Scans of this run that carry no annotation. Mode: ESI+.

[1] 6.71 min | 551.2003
VERY STRONG: [149.0612]
MEDIUM: [105.0350 150.0650 163.0796 333.1003 548.3933]
WEAK: [193.0898 334.0996 399.1215 549.3493]

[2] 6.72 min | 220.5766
VERY STRONG: [105.0361 215.0258]
STRONG: [150.9860 179.0046 197.0153]
MEDIUM: [56.9680 95.0510 160.9910 168.9971 216.0302]

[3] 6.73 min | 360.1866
VERY STRONG: [105.0349 163.0782]
MEDIUM: [106.0384 164.0811 197.0148 215.0266]
WEAK: [179.0048]

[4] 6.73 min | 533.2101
VERY STRONG: [105.0349 163.0783 362.1334 503.1460]
STRONG: [301.1145 399.1179 504.1494 521.1566]
MEDIUM: [215.0264 381.1074]

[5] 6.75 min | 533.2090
VERY STRONG: [105.0351 163.0781 362.1335 399.1182 503.1460]
STRONG: [301.1128 504.1498 521.1563]
MEDIUM: [215.0263 381.1062]

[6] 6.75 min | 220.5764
VERY STRONG: [105.0353 215.0260]
STRONG: [179.0056 197.0155]
MEDIUM: [95.0509 106.0403 150.9856 160.9940 216.0312]
WEAK: [77.0409]

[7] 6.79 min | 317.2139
VERY STRONG: [149.0621]
STRONG: [105.0354]
MEDIUM: [150.0659]
WEAK: [106.0377 317.2098]

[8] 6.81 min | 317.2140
VERY STRONG: [149.0620]
STRONG: [105.0354]
MEDIUM: [150.0654]
WEAK: [317.2104]

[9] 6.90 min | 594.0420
VERY STRONG: [133.0879 144.0776 247.2107 451.2365]
STRONG: [89.0613 121.0667 177.1142 407.2109 495.2704 591.4157]

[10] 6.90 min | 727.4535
VERY STRONG: [727.4465]
MEDIUM: [133.0882 247.2103 291.2364 724.4381 724.9415]
WEAK: [144.0791 166.0928 177.1161 725.4531]

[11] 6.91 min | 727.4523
VERY STRONG: [727.4469]
MEDIUM: [133.0874 291.2366 724.4391]
WEAK: [89.0615 121.0665 144.0797 177.1151 247.2088 724.9456]

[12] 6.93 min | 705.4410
VERY STRONG: [365.1419]
MEDIUM: [366.1453 705.4326]
WEAK: [163.0781]

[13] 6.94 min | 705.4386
VERY STRONG: [365.1428]
STRONG: [705.4343]
MEDIUM: [366.1459]
WEAK: [133.0879 163.0787 177.1160 247.2109 367.1487 702.4251 702.9275]

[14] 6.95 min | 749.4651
VERY STRONG: [749.4612]
MEDIUM: [133.0882 247.2104 746.4527]
WEAK: [89.0620 144.0800 166.0940 291.2356 746.9614 747.4729]

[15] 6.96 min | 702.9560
VERY STRONG: [365.1427]
MEDIUM: [89.0608 133.0884 144.0799 166.0924 177.1158 247.2103 291.2360 337.2101 366.1440]

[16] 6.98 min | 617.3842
VERY STRONG: [617.3806]
MEDIUM: [540.0178 614.3739 614.8730]
WEAK: [133.0879 177.1158 247.2111 477.9969 558.0258 615.3748]

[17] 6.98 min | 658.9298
VERY STRONG: [133.0884 365.1442]
STRONG: [177.1148 247.2087 291.2379]
MEDIUM: [89.0614 121.0676 144.0787 166.0934 451.2381]

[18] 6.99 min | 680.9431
VERY STRONG: [365.1429]
STRONG: [337.1104]
MEDIUM: [89.0610 133.0881 177.1161 247.2080 291.2379 338.1146 366.1459]
WEAK: [341.2739]

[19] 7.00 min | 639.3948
VERY STRONG: [639.3929]
MEDIUM: [133.0880 636.3832]
WEAK: [89.0609 121.0668 177.1150 247.2107 291.2369 636.8866 637.3844]

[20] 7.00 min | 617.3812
VERY STRONG: [617.3793]
STRONG: [319.2298]
MEDIUM: [133.0883 320.2330 540.0154 614.3724 614.8713]
WEAK: [247.2101 477.9975 558.0255]

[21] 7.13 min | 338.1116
VERY STRONG: [338.1108]
STRONG: [105.0338 251.0794]

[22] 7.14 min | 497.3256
VERY STRONG: [497.3244]
MEDIUM: [89.0609 133.0870 494.3154 494.8181 495.3185]
WEAK: [135.0806 241.2215 371.2166 477.3001]

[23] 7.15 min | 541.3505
VERY STRONG: [541.3511]
MEDIUM: [538.3431 538.8408]
WEAK: [89.0610 133.0857 166.0939 177.1137 241.2203 371.2169 539.3398]

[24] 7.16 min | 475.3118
VERY STRONG: [473.3494]
STRONG: [475.3113]
MEDIUM: [472.3016 472.8041]
WEAK: [133.0858 353.2056 371.2129]

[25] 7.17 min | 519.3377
VERY STRONG: [517.3755 519.3371]
MEDIUM: [516.3276 516.8304]
WEAK: [89.0612 133.0893 177.1145 517.8356]

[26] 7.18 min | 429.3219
VERY STRONG: [429.3226]
WEAK: [89.0599 133.0887 233.0739 251.0841 277.0967 369.1768 370.1827 371.1773 406.2612]

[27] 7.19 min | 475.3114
VERY STRONG: [473.3498 475.3106]
MEDIUM: [89.0609 133.0862 472.3019 472.8062]
WEAK: [251.0824 277.0947 371.2140 427.3287]

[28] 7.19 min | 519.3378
VERY STRONG: [517.3760 519.3377]
MEDIUM: [516.3275 516.8299]
WEAK: [89.0598 133.0894 144.0773 517.8359]

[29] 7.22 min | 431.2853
VERY STRONG: [429.3231]
STRONG: [431.2841]
MEDIUM: [133.0870 428.2759 428.7755]
WEAK: [89.0602 251.0813 277.0995 406.2638 406.7623]

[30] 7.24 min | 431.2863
VERY STRONG: [429.3225]
STRONG: [428.2758 428.7766 431.2851]
WEAK: [89.0597 133.0877 233.0720 251.0847 277.0990 429.7791]

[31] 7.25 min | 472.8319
VERY STRONG: [133.0866]
STRONG: [89.0598 289.1701 450.2892]
MEDIUM: [102.0701 154.0845 251.0828 277.0977 318.2091 333.2006]

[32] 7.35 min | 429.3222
VERY STRONG: [429.3233]
WEAK: [133.0881 207.0557 233.0714 251.0815 274.1826 277.0999 406.2601 406.7655 427.3118]

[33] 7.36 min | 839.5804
VERY STRONG: [839.5800]
WEAK: [133.0869]

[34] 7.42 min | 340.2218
VERY STRONG: [340.2220]
STRONG: [251.0839]
MEDIUM: [105.0344 161.0676 163.0753 207.0556 233.0685 277.0988 318.2096 321.1231]

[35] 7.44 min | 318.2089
VERY STRONG: [318.2090]
STRONG: [207.0543 233.0715 251.0825]
MEDIUM: [149.0622 150.0655 163.0287 227.1067 277.0977 296.1951]

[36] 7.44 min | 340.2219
VERY STRONG: [340.2224]
STRONG: [251.0827 280.2680 298.2768]
MEDIUM: [105.0340 163.0771 207.0563 233.0722 277.0987 318.2094]

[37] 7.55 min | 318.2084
VERY STRONG: [318.2083]
STRONG: [149.0612 207.0556 251.0839 277.1002]
MEDIUM: [150.0642 161.0664 183.0798 227.1061 233.0706]

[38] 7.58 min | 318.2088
VERY STRONG: [318.2092]
STRONG: [149.0607 150.0655 251.0803 277.0997]
MEDIUM: [105.0349 161.0645 183.0796 207.0541 227.1045]

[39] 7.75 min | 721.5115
VERY STRONG: [721.5124]
WEAK: [337.1077 355.2912 407.2285 719.4698]

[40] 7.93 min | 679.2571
VERY STRONG: [365.1388 677.4860]
STRONG: [337.1074]
MEDIUM: [338.1114 366.1427]
WEAK: [339.1155 367.1440]

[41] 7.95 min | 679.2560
VERY STRONG: [365.1384]
STRONG: [337.1071 366.1420 677.4861]
MEDIUM: [338.1088]
WEAK: [367.1413]

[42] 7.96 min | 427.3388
VERY STRONG: [427.3405]
MEDIUM: [273.2266 381.3192 382.3199]
WEAK: [105.0348 274.2323 383.3324 425.2993]

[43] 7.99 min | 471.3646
VERY STRONG: [471.3691]
MEDIUM: [369.3179 411.3265 453.3405]
WEAK: [145.1058 161.1364 339.2725 370.3215 437.3405 469.3456]

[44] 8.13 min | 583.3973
VERY STRONG: [583.3974]
MEDIUM: [558.0216]
WEAK: [71.0852 125.0973 133.0890 177.1161 267.1592 483.3690 581.3041 581.3838]

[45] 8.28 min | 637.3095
VERY STRONG: [581.2468]
STRONG: [337.0253 393.0897 525.1826 582.2483 637.3101]
MEDIUM: [147.1169 469.1200 526.1862 583.2521]

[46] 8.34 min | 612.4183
VERY STRONG: [612.4171]
MEDIUM: [283.2689 609.4124]
WEAK: [269.1393 337.1059 609.3421]

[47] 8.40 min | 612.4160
VERY STRONG: [612.4184]
WEAK: [267.1568 269.1382 315.0980 317.1742 337.1121 609.4057 609.8989]

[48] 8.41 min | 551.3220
VERY STRONG: [551.3217]
MEDIUM: [337.1093 449.2533 451.2627 477.2471 549.3024]
WEAK: [338.1061 495.2605 548.3669 549.3784]

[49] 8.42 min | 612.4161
VERY STRONG: [612.4156]
WEAK: [451.2772 459.2885 460.2897]

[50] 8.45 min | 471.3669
VERY STRONG: [471.3697]
MEDIUM: [189.1642 307.1101 363.1757 469.3383]
WEAK: [251.0515]

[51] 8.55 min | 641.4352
VERY STRONG: [641.4369]
MEDIUM: [325.1996 326.2046 337.1048 639.3901]
WEAK: [338.1092]

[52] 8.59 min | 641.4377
VERY STRONG: [641.4352]
MEDIUM: [325.2008 337.1077]
WEAK: [305.1572 326.2043 447.2937 639.4100]

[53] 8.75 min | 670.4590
VERY STRONG: [670.4581]
MEDIUM: [365.1385 667.4127 667.5156]
WEAK: [337.1084 366.1323 668.5212]

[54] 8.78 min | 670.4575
VERY STRONG: [670.4573]
WEAK: [389.2427 505.3351 667.4003 667.4310 667.5040 668.4025 668.4541 668.5066]

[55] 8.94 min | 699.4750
VERY STRONG: [699.4800]
MEDIUM: [459.3247]
WEAK: [337.1059 696.4679 697.5289]

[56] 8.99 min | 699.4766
VERY STRONG: [699.4777]
WEAK: [117.0896 337.1081 389.2561 447.2919 505.3270 697.4731]

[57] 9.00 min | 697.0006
VERY STRONG: [337.1082 389.2475 447.2925 505.3354]
STRONG: [563.3722 693.4420]

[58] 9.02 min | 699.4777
VERY STRONG: [699.4785]
WEAK: [117.0925 175.1355 337.1057 338.1125 349.1837 384.3257 447.2944 505.3340 563.3796]

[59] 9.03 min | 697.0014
VERY STRONG: [384.3268 389.2477 447.2989]
STRONG: [337.1046 401.3616 665.6001 693.4556]

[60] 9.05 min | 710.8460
VERY STRONG: [365.1367]
STRONG: [366.1405]
MEDIUM: [108.0867 175.1336 337.1022 338.1068 707.4922]
WEAK: [117.0883 186.1274 708.4532]

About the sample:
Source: Homo sapiens
Instrument: maXis
Preparation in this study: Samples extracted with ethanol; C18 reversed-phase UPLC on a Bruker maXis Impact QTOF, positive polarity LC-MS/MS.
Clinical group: healthy late preterm infant
Method: C18 RP-UPLC maXis Impact positive mode
Material: skin swab
Repository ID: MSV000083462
